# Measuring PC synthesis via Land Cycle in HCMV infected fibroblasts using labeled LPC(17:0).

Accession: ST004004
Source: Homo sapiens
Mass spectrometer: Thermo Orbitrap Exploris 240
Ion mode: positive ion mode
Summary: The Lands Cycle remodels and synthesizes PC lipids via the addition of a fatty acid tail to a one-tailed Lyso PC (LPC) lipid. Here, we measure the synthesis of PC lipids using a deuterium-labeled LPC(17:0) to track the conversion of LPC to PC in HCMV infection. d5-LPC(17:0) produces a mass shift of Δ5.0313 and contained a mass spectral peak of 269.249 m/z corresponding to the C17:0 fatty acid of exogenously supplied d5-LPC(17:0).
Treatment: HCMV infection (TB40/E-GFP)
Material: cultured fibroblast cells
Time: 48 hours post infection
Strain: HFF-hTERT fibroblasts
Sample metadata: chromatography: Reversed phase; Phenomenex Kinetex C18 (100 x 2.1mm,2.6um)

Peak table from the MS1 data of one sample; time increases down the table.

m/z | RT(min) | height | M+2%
530.422 | 7.02 | 3.1e5 | -
812.496 | 7.02 | 2.9e5 | -
816.505 | 7.03 | 4.6e5 | -
762.601 | 7.05 | 6.7e5 | -
990.702 | 7.05 | 6.2e5 | -
933.544 | 7.05 | 4.8e5 | -
744.046 | 7.06 | 6.2e5 | -
677.583 | 7.06 | 5.9e5 | -
564.534 | 7.06 | 3.9e5 | -
1458.925 | 7.06 | 3.7e5 | -
537.507 | 7.07 | 7.1e5 | -
1621.128 | 7.07 | 6.3e5 | -
512.504 | 7.09 | 6.9e5 | -
1496.068 | 7.09 | 6.9e5 | -
209.117 | 7.09 | 5.0e5 | -
418.259 | 7.09 | 5.0e5 | -
792.610 | 7.09 | 4.7e5 | -
655.566 | 7.09 | 3.7e5 | -
559.475 | 7.11 | 5.9e5 | -
520.363 | 7.11 | 3.9e5 | -
824.579 | 7.11 | 3.2e5 | -
394.222 | 7.12 | 7.0e5 | -
484.269 | 7.12 | 6.0e5 | -
686.201 | 7.13 | 5.0e5 | -
575.503 | 7.13 | 4.2e5 | -
1498.081 | 7.14 | 4.3e5 | -
753.526 | 7.14 | 3.8e5 | -
413.266 | 7.14 | 2.9e5 | -
554.514 | 7.15 | 5.8e5 | -
1517.134 | 7.15 | 5.6e5 | -
611.184 | 7.15 | 4.0e5 | -
768.044 | 7.15 | 3.8e5 | -
780.612 | 7.15 | 3.5e5 | -
235.169 | 7.15 | 2.7e5 | -
267.288 | 7.16 | 6.7e5 | -
810.681 | 7.16 | 3.8e5 | -
702.542 | 7.16 | 3.1e5 | -
524.504 | 7.17 | 7.2e5 | -
765.561 | 7.17 | 4.7e5 | -
925.578 | 7.17 | 3.9e5 | -
842.627 | 7.18 | 3.9e5 | -
796.526 | 7.18 | 3.4e5 | -
1516.131 | 7.19 | 5.2e5 | -
865.530 | 7.19 | 3.2e5 | -
812.518 | 7.22 | 6.8e5 | -
1335.851 | 7.22 | 6.4e5 | -
710.511 | 7.22 | 4.6e5 | -
860.540 | 7.22 | 3.7e5 | -
854.567 | 7.23 | 6.9e5 | -
892.599 | 7.23 | 4.7e5 | -
671.600 | 7.23 | 4.6e5 | -
624.236 | 7.23 | 3.4e5 | -
478.389 | 7.23 | 2.7e5 | -
419.316 | 7.23 | 2.4e5 | -
726.505 | 7.24 | 5.5e5 | -
962.678 | 7.24 | 5.2e5 | -
705.562 | 7.24 | 2.8e5 | -
714.542 | 7.25 | 5.1e5 | -
540.535 | 7.25 | 3.6e5 | -
826.595 | 7.25 | 2.3e5 | -
720.609 | 7.26 | 6.3e5 | -
967.632 | 7.27 | 6.8e5 | -
835.528 | 7.27 | 5.4e5 | -
1556.085 | 7.27 | 4.8e5 | -
810.501 | 7.27 | 4.1e5 | -
828.507 | 7.27 | 3.6e5 | -
1602.085 | 7.27 | 3.3e5 | -
437.273 | 7.27 | 3.1e5 | -
1578.073 | 7.27 | 3.1e5 | -
625.519 | 7.27 | 2.7e5 | -
1532.078 | 7.27 | 2.4e5 | -
842.522 | 7.27 | 2.3e5 | -
478.316 | 7.28 | 5.5e5 | -
415.037 | 7.28 | 5.1e5 | -
1080.741 | 7.28 | 4.4e5 | -
1289.843 | 7.28 | 4.1e5 | -
850.489 | 7.28 | 1.8e5 | -
696.494 | 7.29 | 5.0e5 | -
281.051 | 7.29 | 3.8e5 | -
734.614 | 7.30 | 6.2e5 | -
1580.102 | 7.30 | 4.8e5 | -
526.293 | 7.31 | 6.1e5 | -
802.535 | 7.31 | 5.9e5 | -
736.528 | 7.33 | 6.7e5 | -
1128.738 | 7.33 | 5.3e5 | -
1345.833 | 7.33 | 2.5e5 | -
1582.112 | 7.33 | 2.2e5 | -
615.539 | 7.34 | 4.8e5 | -
891.680 | 7.34 | 4.3e5 | -
725.555 | 7.34 | 1.8e5 | -
752.520 | 7.35 | 5.1e5 | -
361.274 | 7.35 | 4.1e5 | -
556.529 | 7.35 | 2.9e5 | -
717.589 | 7.35 | 2.3e5 | -
656.582 | 7.35 | 2.2e5 | -
800.517 | 7.35 | 1.9e5 | -
466.259 | 7.35 | 1.8e5 | -
541.446 | 7.36 | 4.7e5 | -
254.284 | 7.36 | 4.5e5 | -
572.489 | 7.36 | 3.0e5 | -
812.596 | 7.36 | 2.5e5 | -
1103.867 | 7.36 | 2.1e5 | -
579.402 | 7.37 | 5.5e5 | -
841.578 | 7.37 | 4.9e5 | -
874.553 | 7.37 | 2.9e5 | -
859.605 | 7.37 | 2.4e5 | -
585.483 | 7.38 | 5.8e5 | -
824.539 | 7.38 | 4.6e5 | -
1277.847 | 7.38 | 4.3e5 | -
1497.051 | 7.38 | 4.3e5 | -
441.225 | 7.38 | 3.6e5 | -
862.557 | 7.38 | 3.5e5 | -
780.587 | 7.38 | 2.8e5 | -
776.520 | 7.38 | 2.4e5 | -
502.352 | 7.38 | 1.9e5 | -
792.492 | 7.39 | 5.4e5 | -
426.366 | 7.39 | 4.1e5 | -
816.606 | 7.39 | 3.0e5 | -
1482.087 | 7.40 | 6.3e5 | -
858.601 | 7.40 | 5.6e5 | -
1538.076 | 7.40 | 3.8e5 | -
1515.075 | 7.40 | 3.5e5 | -
939.594 | 7.40 | 3.3e5 | -
828.575 | 7.41 | 5.5e5 | -
740.555 | 7.41 | 4.5e5 | -
788.597 | 7.41 | 3.5e5 | -
1472.047 | 7.42 | 5.2e5 | -
768.491 | 7.42 | 4.5e5 | -
582.556 | 7.42 | 3.9e5 | -
1480.070 | 7.42 | 3.0e5 | -
625.624 | 7.43 | 6.9e5 | -
760.220 | 7.44 | 5.2e5 | -
1465.042 | 7.45 | 5.4e5 | -
796.526 | 7.48 | 6.4e5 | -
1486.955 | 7.49 | 6.7e5 | -
1162.857 | 7.50 | 5.9e5 | -
689.531 | 7.51 | 6.5e5 | -
536.165 | 7.51 | 6.3e5 | -
745.621 | 7.53 | 6.7e5 | -
773.078 | 7.53 | 5.6e5 | -
1120.771 | 7.56 | 6.4e5 | -
817.580 | 7.57 | 6.2e5 | -
753.556 | 7.57 | 6.1e5 | -
836.544 | 7.57 | 6.1e5 | -
1574.115 | 7.58 | 6.8e5 | -
1551.115 | 7.59 | 6.8e5 | -
799.544 | 7.59 | 5.9e5 | -
338.342 | 7.59 | 5.4e5 | -
831.640 | 7.59 | 4.3e5 | -
707.542 | 7.61 | 6.3e5 | -
751.601 | 7.61 | 5.2e5 | -
714.543 | 7.63 | 5.8e5 | -
877.575 | 7.63 | 4.7e5 | -
771.636 | 7.63 | 4.6e5 | -
627.535 | 7.64 | 6.4e5 | -
562.517 | 7.64 | 3.3e5 | -
1596.194 | 7.65 | 6.6e5 | -
480.309 | 7.65 | 6.4e5 | -
820.583 | 7.65 | 5.4e5 | -
756.588 | 7.65 | 4.5e5 | -
857.587 | 7.65 | 4.5e5 | -
812.515 | 7.65 | 4.1e5 | -
721.556 | 7.65 | 3.2e5 | -
843.594 | 7.66 | 6.9e5 | -
418.259 | 7.67 | 5.5e5 | -
970.718 | 7.67 | 4.8e5 | -
807.571 | 7.67 | 4.5e5 | -
840.575 | 7.67 | 4.3e5 | -
856.583 | 7.67 | 3.9e5 | -
720.553 | 7.68 | 7.0e5 | -
825.559 | 7.68 | 5.5e5 | -
552.535 | 7.68 | 4.7e5 | -
731.606 | 7.68 | 3.4e5 | -
838.558 | 7.69 | 5.8e5 | -
654.650 | 7.70 | 5.2e5 | -
235.169 | 7.70 | 3.3e5 | -
339.289 | 7.73 | 2.3e5 | -
1495.092 | 7.73 | 2.3e5 | -
624.640 | 7.74 | 4.0e5 | -
1496.104 | 7.74 | 3.5e5 | -
1486.118 | 7.74 | 3.0e5 | -
1535.118 | 7.74 | 2.9e5 | -
1493.093 | 7.74 | 2.5e5 | -
562.410 | 7.74 | 2.5e5 | -
757.593 | 7.74 | 2.4e5 | -
1470.089 | 7.74 | 2.4e5 | -
797.617 | 7.74 | 2.2e5 | -
1428.078 | 7.75 | 5.2e5 | -
1462.120 | 7.75 | 3.7e5 | -
815.562 | 7.75 | 3.4e5 | -
1510.118 | 7.75 | 3.1e5 | -
419.262 | 7.75 | 1.7e5 | -
1404.079 | 7.76 | 6.0e5 | 66
782.604 | 7.76 | 4.5e5 | -
865.575 | 7.76 | 2.7e5 | -
1426.062 | 7.76 | 2.3e5 | -
561.524 | 7.77 | 4.5e5 | -
1200.777 | 7.77 | 4.1e5 | -
1494.089 | 7.77 | 2.6e5 | -
1182.765 | 7.78 | 6.2e5 | 47
803.664 | 7.78 | 3.9e5 | -
635.465 | 7.78 | 3.2e5 | -
765.562 | 7.78 | 3.1e5 | -
1235.906 | 7.78 | 2.4e5 | -
520.436 | 7.78 | 1.9e5 | -
696.613 | 7.78 | 1.4e5 | -
778.617 | 7.79 | 6.0e5 | -
816.576 | 7.79 | 3.6e5 | -
641.546 | 7.79 | 3.5e5 | -
781.555 | 7.79 | 2.5e5 | -
1117.781 | 7.79 | 2.4e5 | -
535.397 | 7.79 | 2.4e5 | -
526.292 | 7.79 | 2.3e5 | -
799.658 | 7.79 | 2.1e5 | -
339.345 | 7.79 | 1.3e5 | -
858.598 | 7.80 | 5.4e5 | -
781.620 | 7.80 | 4.4e5 | -
756.634 | 7.80 | 4.1e5 | -
1454.096 | 7.80 | 2.4e5 | -
830.567 | 7.80 | 1.8e5 | -
718.537 | 7.81 | 2.5e5 | -
572.488 | 7.81 | 2.1e5 | -
815.535 | 7.81 | 1.6e5 | -
789.547 | 7.81 | 1.5e5 | -
460.306 | 7.81 | 1.4e5 | -
1194.816 | 7.82 | 5.2e5 | -
479.320 | 7.82 | 1.5e5 | -
494.411 | 7.82 | 1.3e5 | -
502.293 | 7.83 | 4.2e5 | -
818.589 | 7.83 | 3.5e5 | -
636.593 | 7.83 | 3.2e5 | -
742.537 | 7.83 | 2.7e5 | -
773.527 | 7.83 | 2.5e5 | -
464.264 | 7.83 | 1.2e5 | -
782.650 | 7.84 | 5.4e5 | -
844.606 | 7.84 | 5.3e5 | -
398.363 | 7.84 | 2.6e5 | -
829.679 | 7.84 | 2.2e5 | -
1569.120 | 7.84 | 1.9e5 | -
381.167 | 7.84 | 1.8e5 | -
1536.128 | 7.84 | 1.6e5 | -
820.523 | 7.85 | 4.8e5 | -
788.544 | 7.85 | 3.4e5 | -
866.588 | 7.85 | 1.9e5 | -
414.270 | 7.85 | 1.8e5 | -
804.632 | 7.86 | 5.8e5 | -
772.524 | 7.86 | 5.2e5 | -
902.585 | 7.86 | 3.2e5 | -
822.658 | 7.86 | 3.2e5 | -
554.550 | 7.86 | 3.0e5 | -
1132.769 | 7.86 | 2.6e5 | -
1110.787 | 7.86 | 2.3e5 | -
1480.109 | 7.86 | 2.0e5 | -
741.563 | 7.87 | 5.9e5 | -
1504.111 | 7.87 | 2.1e5 | -
664.610 | 7.87 | 2.1e5 | -
369.352 | 7.87 | 1.2e5 | -
607.433 | 7.88 | 6.2e5 | -
796.523 | 7.88 | 5.3e5 | -
1159.929 | 7.88 | 3.4e5 | -
1160.800 | 7.88 | 3.0e5 | -
823.665 | 7.88 | 2.8e5 | -
668.582 | 7.88 | 2.7e5 | -
400.182 | 7.88 | 1.6e5 | -
1162.810 | 7.88 | 1.4e5 | -
766.510 | 7.88 | 1.3e5 | -
251.164 | 7.88 | 1.3e5 | -
613.515 | 7.89 | 6.2e5 | -
569.478 | 7.89 | 4.1e5 | -
423.214 | 7.89 | 2.1e5 | -
833.241 | 7.89 | 1.7e5 | -
528.410 | 7.89 | 1.5e5 | -
1544.104 | 7.90 | 2.9e5 | -
1547.124 | 7.90 | 2.1e5 | -
1520.101 | 7.91 | 5.0e5 | -
1562.112 | 7.91 | 4.0e5 | -
673.607 | 7.91 | 3.3e5 | -
845.610 | 7.91 | 2.9e5 | -
588.532 | 7.92 | 6.5e5 | -
1528.119 | 7.92 | 4.1e5 | 89
630.555 | 7.92 | 4.0e5 | -
1474.121 | 7.92 | 3.5e5 | -
1560.097 | 7.92 | 2.8e5 | -
1405.873 | 7.92 | 2.1e5 | -
1122.787 | 7.93 | 6.7e5 | -
1356.909 | 7.93 | 6.7e5 | 44
285.298 | 7.93 | 4.1e5 | -
871.690 | 7.93 | 3.9e5 | -
784.524 | 7.93 | 3.7e5 | -
814.532 | 7.93 | 3.6e5 | -
1546.112 | 7.93 | 3.5e5 | -
1144.770 | 7.93 | 3.5e5 | -
858.522 | 7.93 | 3.3e5 | -
1159.787 | 7.93 | 3.0e5 | -
1898.895 | 7.93 | 2.7e5 | -
1533.167 | 7.93 | 2.6e5 | -
832.240 | 7.93 | 2.4e5 | -
359.205 | 7.93 | 2.2e5 | -
450.358 | 7.93 | 2.1e5 | -
799.634 | 7.93 | 2.1e5 | -
1505.116 | 7.93 | 2.1e5 | -
279.159 | 7.93 | 1.9e5 | -
448.269 | 7.93 | 1.4e5 | -
699.256 | 7.93 | 1.3e5 | -
1537.115 | 7.94 | 4.6e5 | -
404.207 | 7.94 | 3.3e5 | -
1526.617 | 7.94 | 2.8e5 | -
802.573 | 7.94 | 2.6e5 | -
466.259 | 7.94 | 2.5e5 | -
720.556 | 7.94 | 2.4e5 | -
614.518 | 7.94 | 2.0e5 | -
836.669 | 7.94 | 1.8e5 | -
1293.877 | 7.95 | 5.6e5 | -
830.647 | 7.95 | 5.5e5 | -
1387.868 | 7.95 | 5.1e5 | -
520.363 | 7.95 | 4.6e5 | -
818.600 | 7.95 | 4.4e5 | -
1525.133 | 7.95 | 2.9e5 | -
831.696 | 7.95 | 2.7e5 | -
785.625 | 7.95 | 2.4e5 | -
1566.151 | 7.95 | 2.3e5 | -
888.648 | 7.96 | 3.9e5 | -
1365.898 | 7.96 | 3.2e5 | -
1580.156 | 7.96 | 3.0e5 | 73
542.426 | 7.96 | 2.4e5 | -
705.590 | 7.96 | 1.4e5 | -
558.509 | 7.97 | 6.0e5 | -
523.472 | 7.97 | 5.6e5 | -
850.631 | 7.97 | 4.3e5 | -
835.657 | 7.97 | 3.4e5 | -
1170.786 | 7.97 | 3.0e5 | -
531.445 | 7.97 | 2.7e5 | -
1578.145 | 7.97 | 2.1e5 | -
852.505 | 7.97 | 1.5e5 | -
1148.802 | 7.98 | 3.4e5 | -
790.076 | 7.98 | 3.2e5 | -
763.729 | 7.99 | 4.0e5 | -
563.465 | 7.99 | 3.0e5 | -
819.605 | 7.99 | 2.6e5 | -
822.125 | 7.99 | 2.3e5 | -
770.651 | 7.99 | 1.5e5 | -
777.619 | 8.00 | 6.9e5 | -
801.562 | 8.00 | 6.5e5 | -
895.576 | 8.00 | 6.3e5 | -
732.590 | 8.00 | 3.3e5 | -
735.609 | 8.00 | 3.3e5 | -
568.363 | 8.00 | 3.2e5 | -
842.086 | 8.00 | 2.7e5 | -
738.540 | 8.00 | 2.7e5 | -
818.566 | 8.01 | 6.9e5 | -
775.631 | 8.01 | 2.4e5 | -
823.128 | 8.01 | 2.1e5 | -
832.655 | 8.02 | 4.8e5 | -
827.576 | 8.04 | 4.8e5 | -
872.568 | 8.04 | 4.0e5 | -
889.650 | 8.04 | 2.7e5 | -
845.609 | 8.04 | 2.6e5 | -
744.555 | 8.04 | 1.5e5 | -
339.345 | 8.04 | 1.4e5 | -
806.567 | 8.05 | 6.6e5 | -
896.578 | 8.05 | 3.1e5 | -
946.574 | 8.06 | 2.6e5 | -
639.496 | 8.06 | 2.3e5 | -
866.589 | 8.06 | 1.8e5 | -
515.413 | 8.07 | 6.1e5 | -
868.556 | 8.07 | 4.7e5 | 42
562.410 | 8.07 | 1.9e5 | -
616.533 | 8.08 | 6.0e5 | -
796.667 | 8.08 | 4.5e5 | -
634.540 | 8.08 | 2.9e5 | -
832.583 | 8.08 | 2.1e5 | -
279.159 | 8.08 | 1.9e5 | -
537.395 | 8.08 | 1.9e5 | -
816.548 | 8.09 | 3.4e5 | -
824.108 | 8.09 | 3.2e5 | -
466.259 | 8.09 | 2.4e5 | -
834.524 | 8.09 | 2.2e5 | -
841.580 | 8.09 | 2.1e5 | -
700.635 | 8.09 | 2.0e5 | -
947.578 | 8.09 | 1.9e5 | -
484.384 | 8.09 | 1.3e5 | -
451.362 | 8.09 | 8.5e4 | -
568.566 | 8.10 | 7.0e5 | -
766.656 | 8.10 | 5.3e5 | -
784.620 | 8.10 | 3.8e5 | -
718.635 | 8.10 | 2.9e5 | -
744.170 | 8.10 | 1.8e5 | -
654.603 | 8.10 | 1.6e5 | -
313.274 | 8.10 | 1.4e5 | -
537.535 | 8.10 | 1.2e5 | -
521.367 | 8.10 | 1.1e5 | -
744.560 | 8.10 | 1.1e5 | -
617.515 | 8.10 | 1.0e5 | -
839.562 | 8.10 | 9.6e4 | -
536.400 | 8.10 | 8.7e4 | -
589.480 | 8.11 | 6.8e5 | -
549.488 | 8.11 | 4.2e5 | -
798.538 | 8.11 | 3.5e5 | -
904.600 | 8.11 | 3.2e5 | -
761.623 | 8.11 | 3.0e5 | -
